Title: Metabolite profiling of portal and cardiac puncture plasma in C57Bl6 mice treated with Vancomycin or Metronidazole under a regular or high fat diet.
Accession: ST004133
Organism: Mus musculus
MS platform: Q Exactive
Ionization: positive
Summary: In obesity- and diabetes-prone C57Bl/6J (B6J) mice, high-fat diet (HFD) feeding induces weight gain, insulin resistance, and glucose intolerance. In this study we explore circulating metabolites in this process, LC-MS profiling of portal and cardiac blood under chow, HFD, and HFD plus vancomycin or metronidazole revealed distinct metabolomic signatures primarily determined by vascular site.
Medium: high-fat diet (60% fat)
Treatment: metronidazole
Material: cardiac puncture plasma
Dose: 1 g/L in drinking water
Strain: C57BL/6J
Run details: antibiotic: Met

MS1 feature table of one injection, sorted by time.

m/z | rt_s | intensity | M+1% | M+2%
227.055 | 385 | 3.8e5 | - | -
544.166 | 385 | 2.9e5 | - | -
128.081 | 385 | 2.4e5 | - | -
505.307 | 385 | 1.9e5 | - | -
425.078 | 385 | 2.1e6 | 23 | -
406.095 | 385 | 2.8e5 | - | -
167.153 | 385 | 2.7e5 | - | -
258.191 | 385 | 2.3e5 | - | -
627.124 | 385 | 2.1e5 | - | -
480.306 | 385 | 2.7e6 | 27 | -
261.129 | 385 | 2.1e5 | - | -
193.096 | 385 | 6.8e5 | - | -
103.053 | 385 | 2.7e5 | - | -
308.192 | 386 | 2.9e5 | - | -
512.464 | 386 | 2.3e5 | - | -
468.306 | 386 | 2.0e5 | - | -
246.015 | 386 | 1.2e6 | 5 | -
244.225 | 386 | 3.8e5 | - | -
205.096 | 386 | 3.8e5 | - | -
173.077 | 386 | 3.0e5 | - | -
204.040 | 386 | 7.1e5 | - | -
272.231 | 386 | 3.8e5 | - | -
122.096 | 386 | 3.4e5 | - | -
264.050 | 387 | 1.0e6 | 6 | 11
711.265 | 387 | 2.0e5 | - | -
126.021 | 387 | 3.0e6 | - | -
315.135 | 387 | 1.9e6 | 16 | 5
366.099 | 387 | 4.5e5 | - | -
162.075 | 387 | 3.1e5 | - | -
172.955 | 387 | 2.5e5 | - | -
387.081 | 387 | 2.5e5 | - | -
128.017 | 387 | 2.1e5 | - | -
128.106 | 387 | 3.0e5 | - | -
441.279 | 387 | 6.3e5 | 21 | -
443.294 | 388 | 2.6e6 | 18 | -
500.272 | 388 | 4.7e5 | - | -
385.376 | 388 | 4.4e5 | 32 | -
786.458 | 388 | 2.2e5 | 53 | -
285.288 | 388 | 2.0e5 | - | -
476.272 | 388 | 8.1e5 | 25 | -
762.459 | 388 | 6.1e5 | 50 | -
220.135 | 388 | 3.4e5 | - | -
158.091 | 389 | 1.9e5 | - | -
77.293 | 389 | 5.0e5 | - | -
120.080 | 389 | 2.2e6 | 10 | -
639.331 | 389 | 1.4e6 | 32 | -
617.349 | 389 | 1.2e6 | 43 | -
410.291 | 389 | 6.4e5 | - | -
373.123 | 389 | 5.1e5 | - | -
404.124 | 389 | 4.0e5 | - | -
661.313 | 389 | 2.9e5 | - | -
367.267 | 389 | 2.4e5 | - | -
671.268 | 389 | 2.1e5 | - | -
353.142 | 389 | 9.0e5 | 25 | -
409.102 | 389 | 5.9e5 | 40 | -
430.308 | 389 | 5.6e5 | - | -
428.333 | 390 | 3.1e5 | - | -
409.288 | 390 | 2.7e6 | - | -
90.275 | 390 | 2.9e5 | - | -
186.980 | 390 | 2.1e5 | - | -
156.137 | 390 | 5.3e5 | - | -
264.194 | 390 | 2.8e5 | - | -
171.148 | 390 | 2.5e6 | - | -
449.281 | 390 | 2.4e6 | 25 | -
156.101 | 390 | 6.9e5 | - | -
204.058 | 390 | 3.9e5 | - | -
218.047 | 391 | 2.1e5 | - | -
100.111 | 391 | 6.8e5 | - | -
427.339 | 391 | 6.0e5 | - | -
272.206 | 391 | 1.2e6 | 14 | -
214.154 | 391 | 8.2e5 | - | -
106.823 | 391 | 4.5e5 | - | -
254.196 | 391 | 2.6e5 | - | -
172.152 | 391 | 2.5e5 | - | -
114.066 | 391 | 3.0e6 | - | -
128.106 | 391 | 5.7e5 | - | -
204.038 | 391 | 4.7e5 | - | -
104.061 | 391 | 1.9e5 | - | -
124.086 | 392 | 5.1e5 | - | -
396.179 | 392 | 3.7e5 | - | -
146.153 | 392 | 3.4e5 | - | -
365.114 | 392 | 3.1e5 | - | -
173.077 | 392 | 3.1e5 | - | -
180.989 | 392 | 2.5e5 | - | -
204.044 | 392 | 8.0e5 | - | -
204.040 | 392 | 4.8e5 | - | -
183.988 | 392 | 2.1e5 | - | -
675.433 | 392 | 2.1e5 | 50 | -
223.987 | 392 | 2.0e5 | - | -
394.182 | 393 | 1.0e6 | 17 | -
399.305 | 393 | 1.4e6 | 21 | -
101.070 | 393 | 8.1e5 | - | -
90.976 | 393 | 4.4e5 | - | -
204.059 | 393 | 2.9e5 | - | -
143.153 | 393 | 2.3e5 | - | -
236.185 | 393 | 1.9e5 | - | -
102.127 | 393 | 1.4e6 | - | -
201.068 | 394 | 7.2e5 | 14 | -
104.061 | 394 | 1.9e5 | - | -
249.105 | 394 | 6.6e5 | - | -
